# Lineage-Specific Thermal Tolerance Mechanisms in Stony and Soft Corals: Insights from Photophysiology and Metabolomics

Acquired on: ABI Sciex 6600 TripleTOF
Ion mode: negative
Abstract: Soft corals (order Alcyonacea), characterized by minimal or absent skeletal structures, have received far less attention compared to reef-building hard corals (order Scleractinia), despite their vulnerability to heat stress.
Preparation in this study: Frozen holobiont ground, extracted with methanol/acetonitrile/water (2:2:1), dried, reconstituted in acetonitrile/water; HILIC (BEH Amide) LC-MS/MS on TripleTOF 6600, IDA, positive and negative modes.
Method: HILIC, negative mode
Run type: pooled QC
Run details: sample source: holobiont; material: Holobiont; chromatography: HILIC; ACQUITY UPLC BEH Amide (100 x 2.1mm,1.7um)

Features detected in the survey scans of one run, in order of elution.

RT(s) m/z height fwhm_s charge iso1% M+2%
27 242.853 5.0e3 3 - - -
27 658.195 3.8e4 3 - - -
27 203.081 3.4e4 6 - - -
27 310.176 2.6e4 6 - - -
27 316.736 2.3e4 4 - - -
27 162.055 2.2e4 7 - - -
27 663.120 1.4e4 3 - - -
27 175.050 1.4e4 6 - - -
27 350.131 1.0e4 4 - - -
27 226.828 9.6e3 4 - - -
28 754.213 3.4e4 3 - - -
28 241.081 3.4e4 5 - - -
28 334.100 3.2e4 3 - - -
28 397.223 3.0e4 4 - - -
28 320.043 2.9e4 6 - - -
28 139.039 2.5e4 5 - - -
28 751.171 2.4e4 4 1 33 -
28 669.207 2.2e4 3 - - -
28 647.181 2.2e4 4 - - -
28 388.111 2.2e4 6 - - -
28 275.101 2.0e4 5 - - -
28 98.024 1.8e4 7 - - -
28 288.087 1.8e4 4 - - -
28 504.158 1.8e4 4 - - -
28 413.133 1.8e4 4 - - -
28 631.248 1.6e4 3 - - -
28 165.529 1.2e4 4 - - -
28 417.204 1.2e4 3 - - -
28 272.058 1.0e4 3 - - -
28 725.193 9.8e3 3 - - -
28 416.177 8.1e3 3 - - -
28 380.711 7.3e3 3 - - -
28 685.257 5.3e3 3 - - -
29 317.042 3.5e4 5 - - -
29 431.073 3.0e4 4 - - -
29 441.249 2.7e4 3 - - -
29 306.026 2.5e4 5 - - -
29 278.093 1.8e4 3 - - -
29 839.219 1.6e4 3 - - -
29 308.121 1.6e4 3 - - -
29 318.062 1.5e4 4 - - -
29 150.055 1.5e4 3 - - -
29 515.126 1.4e4 4 - - -
29 184.024 1.2e4 3 - - -
29 445.090 1.1e4 3 - - -
29 187.051 1.1e4 5 - - -
29 239.999 1.1e4 3 - - -
29 481.293 1.0e4 3 - - -
29 585.451 9.0e3 3 - - -
29 602.157 7.6e3 4 - - -
29 428.140 5.0e3 3 - - -
29 217.096 3.0e4 5 - - -
29 647.242 1.9e4 4 - - -
29 785.212 1.7e4 3 - - -
29 301.080 1.6e4 4 - - -
29 597.402 1.5e4 3 - - -
29 485.274 1.3e4 3 - - -
29 216.064 1.2e4 3 - - -
29 699.167 9.9e3 3 - - -
29 92.013 6.5e3 3 - - -
30 138.019 4.2e4 4 - - -
30 308.943 3.9e4 3 - - -
30 129.055 3.4e4 3 - - -
30 136.999 3.3e4 5 - - -
30 533.111 3.0e4 4 - - -
30 136.039 2.6e4 3 - - -
30 246.076 2.6e4 5 - - -
30 262.070 2.5e4 9 - - -
30 322.135 2.4e4 3 - - -
30 600.144 2.3e4 3 - - -
30 108.008 1.5e4 5 - - -
30 383.076 1.0e4 3 - - -
31 200.054 3.6e4 3 - - -
31 519.168 3.1e4 4 - - -
31 612.110 1.6e4 3 - - -
31 366.125 1.5e4 3 - - -
31 203.044 1.4e4 4 - - -
31 356.096 1.3e4 3 - - -
31 273.086 1.0e4 3 - - -
31 329.122 3.6e4 3 - - -
31 89.024 2.9e4 3 - - -
31 749.244 2.8e4 3 - - -
31 250.071 2.7e4 5 - - -
31 149.034 2.5e4 2 - - -
31 292.081 1.9e4 3 - - -
31 249.973 1.9e4 9 - - -
31 274.073 1.8e4 3 - - -
31 435.134 1.7e4 5 - - -
31 643.218 1.5e4 3 - - -
31 96.008 1.5e4 3 - - -
31 122.024 1.5e4 4 - - -
31 202.050 1.2e4 3 - - -
32 230.045 4.4e4 5 - - -
32 231.075 4.1e4 3 - - -
32 109.941 3.6e4 3 - - -
32 252.050 3.3e4 2 - - -
32 280.060 3.3e4 3 - - -
32 441.150 3.2e4 3 - - -
32 656.484 2.5e4 3 - - -
32 196.974 2.2e4 5 - - -
32 537.179 1.9e4 3 - - -
32 339.159 1.5e4 3 - - -
33 393.144 1.8e4 4 - - -
33 410.119 4.0e4 4 - - -
33 250.310 3.3e4 3 - - -
33 775.278 2.4e4 5 - - -
34 151.998 4.3e4 8 - - -
34 205.061 3.9e4 5 - - -
34 126.986 3.2e4 4 - - -
34 113.042 2.5e4 9 - - -
35 478.142 4.3e4 4 - - -
35 676.204 4.1e4 3 - - -
35 192.064 3.2e4 3 - - -
35 657.211 4.1e4 4 - - -
35 452.127 4.0e4 3 - - -
35 291.096 3.8e4 3 - - -
35 224.055 3.7e4 3 - - -
35 517.154 2.7e4 3 - - -
36 332.085 4.0e4 7 - - -
36 192.029 3.9e4 5 - - -
36 621.202 3.4e4 5 - - -
36 311.091 2.9e4 3 - - -
36 320.085 2.7e4 4 - - -
36 263.066 2.5e4 3 - - -
36 261.086 2.2e4 8 - - -
37 195.040 4.2e4 5 - - -
37 208.059 3.1e4 5 - - -
38 211.060 3.0e4 6 - - -
39 379.111 2.7e4 3 - - -
39 597.321 1.4e4 3 - - -
39 417.319 9.1e3 5 - - -
40 991.553 3.7e4 3 - - -
40 97.029 3.3e4 10 - - -
40 671.507 2.2e4 3 1 38 -
40 280.262 2.1e4 3 - - -
40 930.602 2.0e4 3 - - -
40 115.039 1.3e4 9 - - -
40 336.082 8.6e3 11 - - -
40 291.096 8.1e3 10 - - -
40 209.021 7.2e3 3 - - -
40 389.132 7.0e3 3 - - -
41 238.047 2.4e4 6 - - -
41 955.534 2.2e4 3 1 57 -
41 832.574 2.1e4 5 - - -
41 424.131 1.5e4 5 - - -
41 882.644 1.4e4 4 - - -
41 934.556 1.3e4 3 - - -
41 191.045 1.2e4 6 - - -
41 878.615 1.1e4 3 - - -
41 284.082 1.0e4 5 - - -
41 487.179 9.5e3 5 - - -
41 861.595 7.6e3 4 - - -
41 348.081 6.5e3 3 - - -
41 857.600 3.7e4 5 - - -
41 911.577 3.7e4 4 1 59 -
41 858.601 3.4e4 6 1 43 -
41 810.637 3.1e4 5 1 51 -
41 868.598 3.1e4 4 1 42 -
41 782.606 2.7e4 5 1 50 -
41 840.576 2.4e4 5 1 62 101
41 794.585 2.3e4 4 - - -
41 398.119 2.3e4 5 - - -
41 909.563 2.2e4 5 - - -
41 793.579 2.2e4 4 - - -
41 778.569 2.2e4 5 - - -
41 939.604 1.9e4 3 1 51 -
41 780.582 1.9e4 5 1 41 -
41 808.621 1.8e4 4 1 46 -
41 796.619 1.7e4 5 1 49 -
41 838.569 1.6e4 3 - - -
41 497.148 1.6e4 4 1 31 -
41 865.573 1.5e4 5 - - -
41 908.593 1.5e4 4 - - -
41 764.538 1.3e4 6 - - -
41 792.562 1.2e4 5 - - -
41 76.970 1.1e4 5 - - -
41 202.070 1.1e4 7 - - -
41 71.014 1.1e4 7 - - -
41 681.479 1.0e4 5 - - -
41 737.528 9.1e3 5 - - -
41 821.607 9.0e3 3 - - -
41 819.590 8.4e3 3 - - -
41 425.122 8.1e3 5 - - -
41 419.107 8.1e3 9 - - -
41 894.609 7.9e3 3 - - -
41 276.049 7.7e3 6 - - -
41 408.135 7.7e3 5 - - -
41 423.113 6.8e3 3 - - -
41 300.070 6.6e3 3 - - -
41 290.111 6.5e3 3 - - -
41 807.563 6.5e3 3 - - -
42 165.066 3.0e4 4 - - -
42 910.606 2.9e4 4 - - -
42 398.116 2.9e4 6 - - -
42 802.546 2.8e4 5 1 48 55
42 726.543 2.2e4 7 1 38 -
42 866.583 2.1e4 5 1 66 -
42 800.537 1.7e4 5 - - -
42 813.564 1.7e4 4 - - -
42 171.011 1.4e4 3 - - -
